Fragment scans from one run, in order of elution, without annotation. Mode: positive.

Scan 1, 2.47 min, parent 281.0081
(86.997, 146)
(94.075, 97)
(109.052, 97)
(114.018, 85)
(114.098, 78)
(120.009, 88)
(120.087, 117)
(121.043, 129)
(133.059, 148)
(137.012, 80)
(143.090, 78)
(151.045, 122)
(173.010, 88)
(177.017, 1000)
(178.016, 85)
(191.028, 100)
(193.977, 102)
(196.010, 112)
(198.006, 90)
(205.064, 90)
(215.930, 80)
(223.130, 83)
(235.002, 852)
(236.999, 192)
(264.246, 131)
(271.925, 80)
(279.165, 204)
(281.009, 299)

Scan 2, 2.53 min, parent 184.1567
(82.074, 101)
(84.966, 245)
(85.072, 487)
(90.023, 159)
(95.016, 94)
(97.977, 144)
(98.039, 112)
(98.990, 173)
(101.011, 90)
(102.024, 123)
(102.096, 159)
(102.120, 137)
(103.101, 90)
(106.036, 94)
(116.021, 90)
(116.978, 235)
(117.001, 188)
(126.085, 101)
(128.069, 105)
(131.981, 134)
(139.089, 101)
(140.048, 87)
(148.994, 90)
(153.117, 123)
(156.141, 1000)
(157.140, 97)
(182.162, 134)
(184.157, 155)

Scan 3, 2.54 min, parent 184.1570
(85.072, 1000)
(95.016, 276)
(95.055, 134)
(96.945, 121)
(97.976, 121)
(98.990, 121)
(102.097, 151)
(106.991, 216)
(107.032, 172)
(108.970, 134)
(115.013, 181)
(116.978, 280)
(117.985, 181)
(129.082, 155)
(132.964, 203)
(133.033, 142)
(134.007, 121)
(136.957, 246)
(137.947, 112)
(143.011, 168)
(146.031, 116)
(152.953, 121)
(152.996, 129)
(156.146, 435)
(159.039, 116)
(174.982, 246)
(175.038, 177)
(176.967, 129)

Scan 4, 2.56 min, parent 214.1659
(75.033, 106)
(77.011, 226)
(78.033, 100)
(79.029, 910)
(79.060, 96)
(84.966, 1000)
(91.064, 173)
(93.043, 259)
(93.078, 213)
(95.025, 259)
(97.039, 150)
(99.072, 123)
(102.978, 249)
(109.108, 133)
(117.081, 143)
(125.070, 153)
(142.024, 100)
(154.153, 103)
(162.016, 186)
(162.160, 143)
(165.014, 116)
(175.036, 136)
(186.988, 113)
(188.146, 106)
(193.043, 355)
(198.021, 96)
(202.958, 100)
(212.042, 163)

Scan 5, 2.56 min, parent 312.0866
(80.056, 141)
(84.040, 41)
(84.087, 92)
(84.969, 48)
(86.031, 42)
(92.056, 995)
(93.061, 109)
(108.050, 847)
(109.051, 72)
(110.041, 53)
(110.066, 152)
(111.067, 45)
(116.985, 50)
(118.058, 43)
(120.061, 99)
(124.058, 98)
(125.064, 151)
(127.056, 51)
(140.051, 46)
(141.057, 149)
(154.066, 196)
(156.017, 314)
(156.081, 1000)
(157.085, 53)
(172.078, 41)
(173.064, 225)
(218.029, 77)
(245.106, 150)

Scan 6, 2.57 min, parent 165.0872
(79.060, 130)
(79.996, 123)
(84.967, 1000)
(86.011, 95)
(95.019, 119)
(96.016, 116)
(99.027, 123)
(102.975, 207)
(103.013, 123)
(107.021, 112)
(107.066, 95)
(109.110, 95)
(118.984, 88)
(120.086, 147)
(120.992, 116)
(122.102, 98)
(123.045, 119)
(125.993, 235)
(130.053, 77)
(133.062, 112)
(141.008, 84)
(142.068, 137)
(143.015, 91)
(149.001, 77)
(151.077, 123)
(151.997, 116)
(156.953, 112)
(157.001, 77)

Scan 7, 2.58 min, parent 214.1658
(74.981, 76)
(75.033, 366)
(77.014, 124)
(79.029, 1000)
(81.077, 87)
(82.024, 107)
(84.967, 479)
(85.052, 62)
(87.032, 66)
(91.062, 91)
(95.021, 159)
(95.092, 174)
(97.034, 120)
(105.066, 66)
(110.039, 81)
(112.119, 64)
(114.049, 76)
(131.068, 70)
(134.003, 64)
(135.127, 72)
(145.050, 89)
(157.027, 87)
(159.045, 79)
(171.073, 64)
(173.141, 79)
(187.005, 112)
(189.050, 79)
(205.118, 68)

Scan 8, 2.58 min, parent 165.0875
(77.012, 74)
(84.966, 1000)
(86.003, 91)
(93.077, 58)
(95.016, 240)
(100.024, 74)
(102.026, 67)
(102.976, 50)
(109.029, 61)
(109.111, 56)
(115.059, 58)
(116.978, 100)
(119.954, 54)
(119.981, 61)
(120.982, 54)
(124.097, 160)
(125.003, 69)
(130.055, 48)
(132.970, 82)
(133.067, 52)
(133.978, 48)
(134.983, 58)
(137.063, 65)
(142.072, 71)
(147.054, 52)
(149.101, 71)
(151.072, 61)
(157.026, 63)

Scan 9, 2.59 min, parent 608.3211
(79.063, 27)
(84.089, 42)
(86.103, 344)
(98.988, 27)
(104.113, 163)
(105.117, 23)
(110.078, 22)
(120.085, 40)
(125.006, 272)
(131.090, 21)
(165.100, 20)
(184.078, 1000)
(185.080, 34)
(189.090, 20)
(190.967, 22)
(210.092, 26)
(240.103, 33)
(256.098, 40)
(287.147, 20)
(300.119, 39)
(360.880, 23)

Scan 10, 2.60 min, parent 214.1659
(75.033, 68)
(77.014, 122)
(79.029, 1000)
(79.063, 154)
(80.027, 56)
(81.078, 165)
(84.968, 819)
(85.054, 104)
(89.048, 54)
(95.023, 136)
(97.057, 95)
(99.064, 77)
(115.061, 59)
(117.081, 91)
(122.086, 100)
(125.992, 59)
(128.046, 70)
(130.057, 68)
(131.026, 73)
(131.059, 66)
(131.092, 81)
(134.982, 68)
(137.100, 63)
(155.136, 63)
(186.107, 59)
(196.169, 59)
(201.925, 56)
(214.166, 158)

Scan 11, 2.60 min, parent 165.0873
(74.987, 71)
(79.029, 161)
(79.062, 128)
(84.095, 68)
(84.967, 1000)
(86.011, 229)
(86.090, 107)
(91.060, 83)
(94.078, 113)
(95.015, 696)
(95.061, 86)
(96.016, 104)
(97.029, 68)
(102.979, 71)
(107.075, 98)
(114.970, 107)
(115.012, 104)
(116.968, 89)
(120.088, 170)
(124.093, 119)
(129.046, 89)
(133.990, 101)
(141.038, 98)
(142.074, 71)
(142.987, 196)
(150.972, 74)
(151.079, 188)
(152.074, 104)

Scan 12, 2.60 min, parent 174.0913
(77.005, 84)
(79.035, 113)
(86.010, 361)
(89.000, 53)
(91.059, 113)
(93.017, 67)
(94.007, 87)
(95.016, 1000)
(99.011, 118)
(103.011, 82)
(104.020, 65)
(105.048, 123)
(108.097, 60)
(108.996, 84)
(115.063, 70)
(116.074, 72)
(116.975, 80)
(119.092, 58)
(120.088, 65)
(124.057, 58)
(126.977, 65)
(127.005, 65)
(134.987, 186)
(140.036, 111)
(143.093, 63)
(151.074, 159)
(168.991, 94)
(169.020, 72)

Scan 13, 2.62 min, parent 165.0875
(79.029, 119)
(84.967, 1000)
(86.007, 98)
(91.058, 64)
(95.015, 176)
(97.066, 85)
(97.083, 64)
(103.011, 75)
(107.060, 64)
(107.079, 210)
(111.978, 78)
(116.980, 112)
(118.990, 68)
(119.088, 75)
(119.954, 71)
(120.086, 247)
(125.990, 78)
(131.087, 75)
(132.966, 61)
(142.068, 81)
(144.000, 98)
(148.044, 75)
(148.092, 105)
(151.083, 122)
(152.997, 64)
(155.014, 122)
(158.024, 75)
(159.023, 61)

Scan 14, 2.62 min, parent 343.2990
(79.067, 56)
(81.076, 155)
(83.094, 78)
(85.107, 86)
(86.103, 112)
(95.093, 197)
(109.106, 80)
(113.030, 54)
(121.033, 62)
(127.042, 110)
(128.044, 59)
(134.078, 53)
(137.102, 56)
(153.013, 72)
(155.025, 142)
(156.991, 80)
(171.018, 368)
(173.101, 69)
(174.039, 66)
(183.185, 123)
(184.066, 54)
(193.042, 75)
(230.103, 62)
(240.203, 54)
(240.237, 1000)
(241.239, 125)
(280.866, 58)
(326.877, 72)

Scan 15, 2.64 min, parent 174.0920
(81.001, 82)
(85.953, 109)
(86.010, 365)
(86.097, 76)
(93.078, 62)
(94.943, 65)
(95.017, 1000)
(96.059, 65)
(97.037, 74)
(100.975, 68)
(103.012, 109)
(104.019, 106)
(114.957, 71)
(116.981, 76)
(121.011, 100)
(121.037, 94)
(131.007, 129)
(132.967, 126)
(135.089, 62)
(141.899, 100)
(142.073, 94)
(150.019, 68)
(150.974, 100)
(151.079, 268)
(152.048, 59)
(167.013, 79)
(169.020, 65)
(171.002, 62)

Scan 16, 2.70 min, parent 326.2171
(76.029, 251)
(79.061, 239)
(81.077, 1000)
(84.972, 215)
(86.011, 227)
(86.103, 171)
(94.078, 195)
(95.070, 207)
(95.091, 375)
(109.102, 151)
(116.977, 195)
(118.956, 179)
(119.084, 143)
(121.110, 239)
(135.091, 143)
(137.148, 139)
(150.970, 147)
(152.994, 267)
(154.980, 139)
(168.988, 211)
(172.959, 183)
(205.000, 139)
(219.132, 163)
(228.136, 323)
(237.029, 219)
(239.139, 139)
(267.010, 151)
(305.192, 167)

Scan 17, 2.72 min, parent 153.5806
(77.011, 187)
(84.012, 122)
(86.012, 545)
(94.008, 73)
(95.015, 1000)
(102.953, 81)
(104.022, 114)
(108.031, 146)
(109.110, 81)
(110.979, 110)
(116.976, 138)
(118.926, 85)
(121.970, 130)
(124.948, 106)
(133.064, 106)
(134.983, 134)
(135.012, 187)
(136.087, 81)
(137.122, 85)
(144.000, 130)

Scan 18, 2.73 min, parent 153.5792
(77.007, 362)
(83.059, 111)
(85.057, 122)
(86.010, 333)
(91.058, 93)
(95.014, 1000)
(102.025, 118)
(110.984, 86)
(116.975, 68)
(123.052, 122)
(131.987, 75)
(139.081, 86)
(142.075, 75)
(149.001, 65)

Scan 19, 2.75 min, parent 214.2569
(75.034, 146)
(77.013, 109)
(77.049, 78)
(79.028, 633)
(80.025, 66)
(81.007, 80)
(81.072, 58)
(84.970, 109)
(89.050, 55)
(91.060, 92)
(93.046, 162)
(95.024, 135)
(97.036, 88)
(98.104, 82)
(102.982, 66)
(103.013, 60)
(117.084, 76)
(118.082, 62)
(133.069, 58)
(139.001, 62)
(141.998, 62)
(145.108, 64)
(155.129, 64)
(168.145, 60)
(191.151, 92)
(197.990, 57)
(212.039, 58)
(214.257, 1000)

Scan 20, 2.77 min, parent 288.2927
(79.061, 92)
(81.078, 527)
(82.071, 339)
(83.075, 126)
(84.089, 121)
(86.103, 250)
(91.060, 124)
(94.071, 104)
(95.093, 401)
(96.093, 158)
(118.926, 94)
(143.954, 97)
(154.945, 255)
(157.004, 191)
(172.956, 129)
(175.044, 106)
(226.259, 139)
(238.259, 233)
(239.261, 121)
(240.268, 290)
(241.272, 141)
(250.253, 106)
(252.267, 109)
(268.268, 356)
(269.271, 398)
(270.282, 1000)
(271.286, 272)
(288.292, 257)

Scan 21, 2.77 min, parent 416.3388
(81.080, 29)
(84.088, 28)
(85.036, 1000)
(86.042, 37)
(86.103, 20)
(97.109, 25)
(105.076, 29)
(118.097, 30)
(119.092, 37)
(144.107, 110)
(145.058, 51)
(145.108, 30)
(172.957, 48)
(416.337, 390)

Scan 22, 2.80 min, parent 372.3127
(81.077, 36)
(84.089, 32)
(85.035, 1000)
(86.034, 34)
(93.077, 26)
(95.067, 147)
(104.113, 28)
(109.110, 25)
(125.005, 47)
(144.106, 63)
(153.046, 23)
(172.955, 27)
(216.984, 22)
(268.268, 39)
(269.268, 31)
(311.191, 23)
(372.314, 130)

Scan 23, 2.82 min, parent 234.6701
(79.066, 42)
(81.070, 32)
(91.028, 38)
(98.982, 53)
(99.026, 48)
(100.029, 166)
(105.052, 47)
(105.076, 79)
(110.980, 40)
(111.060, 45)
(115.040, 39)
(123.047, 135)
(125.021, 38)
(126.029, 94)
(127.038, 1000)
(128.042, 150)
(128.993, 57)
(129.035, 70)
(135.086, 69)
(143.031, 47)
(153.027, 40)
(154.022, 50)
(169.943, 40)
(170.115, 35)
(186.087, 62)
(186.108, 120)
(187.113, 55)
(230.103, 188)

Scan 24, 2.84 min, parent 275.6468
(81.075, 162)
(86.103, 780)
(98.991, 220)
(102.097, 209)
(104.115, 596)
(107.092, 336)
(112.998, 195)
(118.929, 177)
(119.089, 177)
(125.006, 466)
(131.004, 307)
(132.049, 206)
(133.060, 162)
(135.085, 289)
(136.939, 383)
(143.008, 166)
(147.007, 184)
(154.948, 347)
(164.009, 170)
(172.954, 162)
(174.993, 307)
(184.078, 1000)
(190.968, 794)
(198.972, 311)
(209.016, 181)
(214.943, 220)
(231.931, 267)
(234.957, 206)

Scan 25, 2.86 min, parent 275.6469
(83.092, 202)
(86.103, 771)
(97.969, 170)
(98.989, 309)
(102.101, 381)
(102.975, 197)
(104.114, 776)
(107.091, 152)
(109.105, 179)
(115.993, 202)
(118.927, 690)
(125.005, 969)
(136.937, 807)
(154.948, 959)
(162.955, 193)
(172.955, 852)
(174.956, 238)
(174.999, 193)
(180.962, 305)
(184.078, 529)
(190.965, 1000)
(198.969, 220)
(210.981, 242)
(215.976, 152)
(216.981, 422)
(240.105, 166)
(244.023, 273)
(257.945, 152)

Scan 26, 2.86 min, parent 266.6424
(81.076, 142)
(86.104, 958)
(93.079, 270)
(95.091, 164)
(98.989, 215)
(104.114, 912)
(116.989, 133)
(118.928, 185)
(123.024, 133)
(125.006, 736)
(128.989, 230)
(135.927, 136)
(136.935, 1000)
(143.014, 188)
(149.012, 133)
(154.948, 937)
(155.004, 173)
(172.959, 591)
(173.928, 279)
(180.961, 167)
(184.077, 985)
(190.968, 885)
(198.973, 358)
(208.967, 155)
(210.970, 151)
(213.946, 176)
(216.981, 576)
(257.965, 146)

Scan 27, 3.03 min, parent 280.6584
(86.104, 825)
(98.991, 317)
(102.934, 71)
(104.114, 535)
(110.982, 126)
(112.998, 116)
(118.927, 418)
(125.006, 795)
(128.991, 97)
(131.010, 98)
(136.937, 803)
(139.037, 66)
(154.946, 800)
(162.953, 111)
(166.067, 86)
(172.957, 923)
(180.960, 236)
(181.030, 128)
(184.078, 1000)
(185.081, 85)
(190.968, 893)
(192.962, 82)
(198.972, 303)
(210.970, 124)
(216.982, 161)
(217.992, 61)
(228.981, 114)
(240.104, 272)

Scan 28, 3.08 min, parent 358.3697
(77.047, 6)
(81.076, 12)
(88.083, 168)
(89.087, 13)
(95.089, 6)
(96.094, 6)
(97.074, 6)
(102.097, 20)
(105.076, 5)
(106.094, 70)
(106.114, 7)
(109.070, 7)
(149.013, 8)
(172.955, 7)
(176.964, 5)
(182.019, 6)
(185.019, 6)
(205.876, 6)
(271.846, 5)
(296.330, 6)
(314.351, 11)
(315.352, 10)
(337.277, 6)
(340.360, 56)
(341.358, 15)
(354.272, 6)
(356.388, 6)
(358.371, 1000)

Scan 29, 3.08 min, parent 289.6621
(79.062, 122)
(81.078, 109)
(83.093, 122)
(86.103, 869)
(98.988, 172)
(104.113, 786)
(112.996, 121)
(118.927, 220)
(125.006, 646)
(128.992, 101)
(131.008, 184)
(136.936, 484)
(147.003, 104)
(154.947, 458)
(172.956, 597)
(180.961, 192)
(181.038, 98)
(184.077, 1000)
(190.964, 567)
(191.005, 97)
(192.959, 113)
(198.970, 199)
(199.942, 151)
(214.945, 100)
(216.982, 258)
(228.985, 173)
(240.102, 303)
(262.011, 106)

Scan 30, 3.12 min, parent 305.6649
(79.062, 178)
(81.077, 278)
(86.103, 767)
(91.061, 262)
(98.991, 249)
(104.113, 542)
(105.051, 117)
(112.997, 220)
(118.927, 238)
(123.017, 84)
(125.005, 729)
(131.006, 168)
(136.937, 410)
(147.002, 91)
(149.018, 94)
(154.946, 341)
(162.950, 137)
(166.068, 127)
(172.957, 366)
(180.961, 138)
(184.078, 1000)
(190.966, 443)
(198.973, 179)
(210.972, 180)
(216.981, 275)
(231.961, 88)
(240.103, 144)
(305.665, 145)

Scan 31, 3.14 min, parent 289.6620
(79.061, 195)
(81.077, 172)
(86.104, 843)
(102.931, 93)
(104.113, 790)
(113.000, 99)
(118.926, 377)
(120.943, 91)
(125.006, 512)
(131.014, 99)
(134.998, 88)
(136.938, 742)
(154.946, 617)
(162.949, 99)
(163.957, 119)
(172.958, 631)
(174.991, 119)
(180.963, 104)
(184.079, 1000)
(185.081, 88)
(190.966, 458)
(198.974, 311)
(199.979, 127)
(210.970, 167)
(216.982, 162)
(228.986, 102)
(240.100, 124)
(277.156, 124)

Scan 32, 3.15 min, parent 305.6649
(79.061, 220)
(86.103, 881)
(91.060, 285)
(95.092, 92)
(98.990, 275)
(104.112, 555)
(110.982, 122)
(112.997, 250)
(118.926, 92)
(125.006, 362)
(131.009, 216)
(136.935, 647)
(139.034, 117)
(154.945, 365)
(162.949, 133)
(163.023, 92)
(172.957, 362)
(180.962, 207)
(184.076, 1000)
(190.968, 839)
(191.047, 92)
(198.968, 177)
(216.981, 475)
(222.057, 112)
(228.987, 108)
(240.104, 394)
(246.996, 119)
(305.667, 158)

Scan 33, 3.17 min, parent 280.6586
(83.094, 66)
(86.104, 584)
(87.108, 64)
(88.047, 57)
(98.989, 196)
(104.114, 395)
(118.926, 202)
(125.005, 333)
(128.995, 76)
(131.008, 76)
(136.936, 764)
(139.036, 91)
(149.017, 82)
(154.947, 1000)
(162.952, 126)
(172.958, 761)
(180.962, 144)
(181.030, 98)
(184.078, 512)
(190.967, 768)
(192.962, 71)
(198.972, 145)
(208.976, 126)
(210.972, 88)
(216.983, 210)
(228.980, 189)
(240.103, 130)
(246.992, 100)

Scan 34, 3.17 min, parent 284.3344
(86.102, 63)
(95.093, 46)
(104.114, 87)
(105.010, 71)
(112.995, 54)
(118.926, 138)
(125.003, 54)
(129.997, 42)
(131.006, 46)
(136.937, 410)
(138.943, 48)
(140.934, 70)
(142.162, 39)
(149.016, 89)
(154.947, 729)
(171.894, 60)
(172.955, 344)
(175.927, 55)
(176.949, 84)
(180.962, 68)
(184.075, 80)
(190.967, 590)
(192.966, 73)
(198.970, 61)
(219.102, 46)
(228.982, 60)
(242.068, 49)
(284.334, 1000)

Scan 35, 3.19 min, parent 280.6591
(79.062, 68)
(86.104, 455)
(88.047, 76)
(95.094, 72)
(98.989, 118)
(102.932, 80)
(104.113, 473)
(118.927, 266)
(125.005, 378)
(129.995, 45)
(131.008, 141)
(136.937, 794)
(147.004, 63)
(154.947, 925)
(162.953, 115)
(172.958, 841)
(180.961, 170)
(184.077, 418)
(189.051, 68)
(190.968, 1000)
(192.961, 60)
(194.973, 57)
(198.974, 180)
(208.979, 83)
(210.972, 151)
(216.984, 215)
(228.990, 55)
(240.100, 90)

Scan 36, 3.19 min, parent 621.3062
(79.062, 959)
(81.077, 884)
(86.105, 439)
(91.061, 701)
(93.076, 580)
(95.092, 499)
(98.992, 677)
(104.113, 122)
(105.052, 150)
(105.076, 390)
(107.094, 167)
(109.036, 106)
(117.074, 167)
(119.090, 364)
(125.006, 270)
(129.060, 168)
(131.091, 156)
(133.106, 265)
(145.105, 131)
(147.124, 113)
(155.013, 113)
(161.136, 129)
(184.077, 839)
(203.184, 142)
(269.230, 144)
(283.027, 122)
(361.276, 1000)
(362.281, 259)

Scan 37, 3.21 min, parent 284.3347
(83.093, 79)
(93.077, 82)
(97.963, 82)
(98.993, 82)
(104.114, 446)
(105.118, 131)
(116.987, 91)
(118.926, 329)
(125.007, 182)
(128.990, 79)
(135.109, 93)
(136.938, 1000)
(154.946, 664)
(158.935, 156)
(162.950, 105)
(165.010, 103)
(172.957, 734)
(184.078, 182)
(190.927, 89)
(190.964, 757)
(192.963, 100)
(198.970, 96)
(208.978, 112)
(210.973, 115)
(216.983, 180)
(228.983, 98)
(260.038, 98)
(284.333, 993)

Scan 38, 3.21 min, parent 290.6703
(79.063, 255)
(86.104, 512)
(91.061, 219)
(98.990, 336)
(102.931, 160)
(104.113, 883)
(105.074, 187)
(106.997, 146)
(118.925, 285)
(125.005, 404)
(136.936, 843)
(138.971, 263)
(149.019, 239)
(154.946, 1000)
(162.957, 255)
(172.957, 973)
(173.933, 171)
(174.991, 214)
(180.964, 127)
(184.079, 813)
(190.968, 932)
(198.970, 125)
(199.940, 173)
(210.973, 247)
(216.981, 471)
(228.983, 154)
(244.024, 244)
(258.014, 130)

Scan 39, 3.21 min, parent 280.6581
(86.104, 401)
(87.107, 45)
(95.094, 74)
(98.990, 121)
(102.931, 78)
(104.114, 383)
(112.998, 80)
(118.927, 302)
(125.006, 317)
(131.006, 103)
(136.937, 728)
(154.948, 757)
(162.952, 117)
(165.014, 50)
(172.956, 640)
(176.951, 83)
(181.969, 42)
(184.078, 475)
(190.967, 1000)
(192.964, 75)
(194.955, 45)
(198.975, 141)
(199.975, 51)
(208.984, 73)
(210.974, 145)
(216.983, 181)
(228.982, 164)
(240.102, 69)

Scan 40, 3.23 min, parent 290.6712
(81.079, 139)
(86.104, 365)
(95.060, 170)
(97.073, 109)
(98.991, 113)
(104.114, 583)
(112.995, 133)
(118.927, 122)
(125.005, 322)
(131.006, 148)
(136.938, 615)
(148.040, 111)
(149.021, 178)
(154.947, 850)
(162.951, 130)
(172.920, 124)
(172.958, 663)
(184.078, 1000)
(190.966, 526)
(192.959, 139)
(198.973, 167)
(201.004, 111)
(210.970, 137)
(213.945, 170)
(215.961, 161)
(216.985, 152)
(228.983, 122)
(240.102, 122)

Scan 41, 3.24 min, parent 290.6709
(79.061, 143)
(86.105, 990)
(104.113, 1000)
(105.075, 189)
(118.928, 277)
(125.004, 393)
(131.005, 340)
(133.003, 114)
(136.934, 595)
(137.005, 112)
(149.017, 136)
(154.946, 622)
(167.017, 136)
(172.935, 177)
(172.957, 469)
(173.929, 163)
(174.991, 121)
(180.963, 201)
(184.074, 490)
(190.966, 808)
(198.972, 155)
(199.943, 114)
(208.940, 117)
(213.944, 131)
(215.998, 117)
(216.980, 117)
(228.977, 114)
(258.004, 124)

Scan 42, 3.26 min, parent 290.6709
(86.104, 541)
(87.107, 179)
(88.046, 109)
(95.093, 179)
(98.991, 167)
(102.932, 104)
(104.115, 756)
(112.998, 226)
(125.005, 486)
(131.005, 240)
(136.938, 767)
(139.032, 118)
(140.990, 120)
(143.009, 138)
(149.017, 124)
(154.947, 912)
(162.952, 140)
(172.956, 672)
(173.929, 113)
(176.949, 97)
(184.074, 378)
(190.967, 1000)
(192.964, 97)
(198.973, 134)
(210.948, 140)
(215.963, 124)
(216.981, 360)
(254.015, 213)

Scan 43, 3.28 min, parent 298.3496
(81.076, 61)
(86.104, 144)
(95.093, 109)
(104.111, 324)
(105.114, 62)
(110.982, 80)
(112.028, 86)
(118.925, 281)
(125.004, 72)
(131.008, 64)
(136.936, 475)
(148.045, 57)
(154.946, 626)
(158.937, 60)
(161.136, 58)
(172.955, 647)
(180.961, 98)
(184.074, 111)
(190.967, 1000)
(192.963, 57)
(196.107, 61)
(210.970, 220)
(216.974, 65)
(216.990, 54)
(228.978, 73)
(258.282, 71)
(282.278, 68)
(298.350, 667)

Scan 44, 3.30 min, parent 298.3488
(79.061, 91)
(81.077, 95)
(86.104, 246)
(95.092, 162)
(97.973, 155)
(98.987, 190)
(104.114, 492)
(115.980, 137)
(118.924, 118)
(125.007, 190)
(128.992, 114)
(136.936, 1000)
(140.932, 102)
(154.948, 568)
(172.956, 800)
(184.078, 508)
(190.967, 798)
(194.958, 91)
(198.972, 148)
(210.973, 91)
(215.996, 111)
(216.981, 167)
(217.085, 88)
(228.981, 181)
(240.100, 111)
(258.011, 102)
(280.313, 95)
(298.349, 571)

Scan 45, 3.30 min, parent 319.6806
(86.104, 1000)
(91.062, 103)
(97.975, 111)
(98.989, 282)
(104.113, 833)
(110.979, 94)
(115.984, 171)
(118.928, 151)
(125.006, 592)
(128.993, 123)
(131.007, 182)
(136.937, 399)
(147.002, 116)
(154.946, 344)
(162.951, 127)
(165.014, 112)
(172.959, 542)
(180.961, 144)
(184.078, 798)
(185.079, 116)
(189.047, 111)
(190.971, 640)
(198.973, 273)
(210.972, 119)
(216.982, 371)
(217.990, 98)
(240.104, 310)
(319.678, 135)

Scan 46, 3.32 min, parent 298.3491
(79.063, 177)
(86.101, 206)
(95.090, 130)
(104.114, 235)
(112.997, 115)
(118.929, 132)
(125.005, 203)
(128.990, 96)
(131.008, 118)
(133.993, 96)
(136.938, 833)
(139.971, 120)
(142.089, 93)
(149.026, 127)
(154.920, 105)
(154.948, 377)
(167.026, 230)
(172.957, 919)
(184.080, 512)
(190.966, 1000)
(192.955, 100)
(201.084, 100)
(216.986, 206)
(228.979, 184)
(230.992, 98)
(252.277, 127)
(282.279, 167)
(298.351, 177)

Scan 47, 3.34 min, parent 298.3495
(86.104, 581)
(91.059, 136)
(98.994, 140)
(104.110, 143)
(113.002, 154)
(118.928, 259)
(119.092, 185)
(125.003, 227)
(131.009, 175)
(136.938, 759)
(140.926, 108)
(154.947, 755)
(172.955, 640)
(173.928, 147)
(176.945, 112)
(180.960, 108)
(184.078, 266)
(190.966, 961)
(193.975, 122)
(208.975, 182)
(210.972, 133)
(213.994, 192)
(216.982, 150)
(219.001, 140)
(228.983, 238)
(230.997, 122)
(282.282, 143)
(298.349, 1000)

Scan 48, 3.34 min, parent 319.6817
(81.079, 121)
(86.103, 1000)
(91.062, 170)
(98.992, 445)
(104.113, 520)
(105.118, 172)
(112.997, 195)
(115.983, 141)
(118.927, 267)
(125.008, 799)
(131.005, 259)
(136.935, 552)
(143.095, 121)
(146.990, 178)
(154.947, 592)
(162.952, 126)
(172.033, 164)
(172.957, 500)
(181.025, 124)
(181.970, 201)
(184.078, 931)
(190.966, 773)
(198.973, 500)
(199.936, 121)
(216.981, 218)
(228.982, 135)
(240.098, 124)
(245.111, 152)

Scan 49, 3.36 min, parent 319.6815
(86.102, 605)
(93.074, 145)
(97.976, 192)
(98.992, 370)
(104.112, 543)
(112.998, 196)
(118.924, 170)
(119.055, 163)
(125.006, 768)
(128.992, 156)
(136.936, 326)
(149.012, 170)
(154.947, 688)
(167.025, 174)
(172.957, 380)
(180.963, 261)
(181.031, 239)
(184.077, 1000)
(185.932, 156)
(190.968, 797)
(198.971, 576)
(213.959, 152)
(216.981, 417)
(228.985, 257)
(240.100, 246)
(246.988, 167)
(297.140, 156)
(319.684, 337)

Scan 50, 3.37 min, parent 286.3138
(81.076, 256)
(83.057, 172)
(86.103, 305)
(97.074, 143)
(98.992, 261)
(103.058, 172)
(104.086, 172)
(104.115, 498)
(105.117, 177)
(118.929, 315)
(125.004, 365)
(131.005, 153)
(135.971, 138)
(136.938, 729)
(150.990, 163)
(154.946, 650)
(158.026, 177)
(172.957, 867)
(179.025, 153)
(180.959, 355)
(184.076, 507)
(190.968, 1000)
(197.991, 138)
(198.979, 192)
(200.999, 148)
(239.147, 182)
(246.991, 261)
(269.277, 246)

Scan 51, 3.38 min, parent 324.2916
(79.061, 232)
(81.077, 962)
(83.093, 222)
(86.103, 535)
(88.045, 238)
(93.076, 411)
(104.113, 660)
(109.106, 227)
(112.998, 205)
(114.032, 400)
(125.007, 303)
(130.077, 243)
(136.939, 535)
(147.125, 232)
(154.947, 897)
(172.958, 454)
(180.963, 281)
(181.025, 211)
(184.073, 557)
(186.223, 308)
(190.969, 989)
(198.971, 400)
(208.974, 243)
(216.983, 286)
(217.995, 249)
(248.070, 216)
(322.349, 1000)
(324.292, 346)

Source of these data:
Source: Mus musculus
Instrument: impact
Material: ear tissue, lesion site or matched center
Treatment: Leishmania major infection
Extract: organic (dichloromethane:methanol 3:1)
Time: 8 weeks post-infection
Title: Leishmania major ear infection Apr 2017
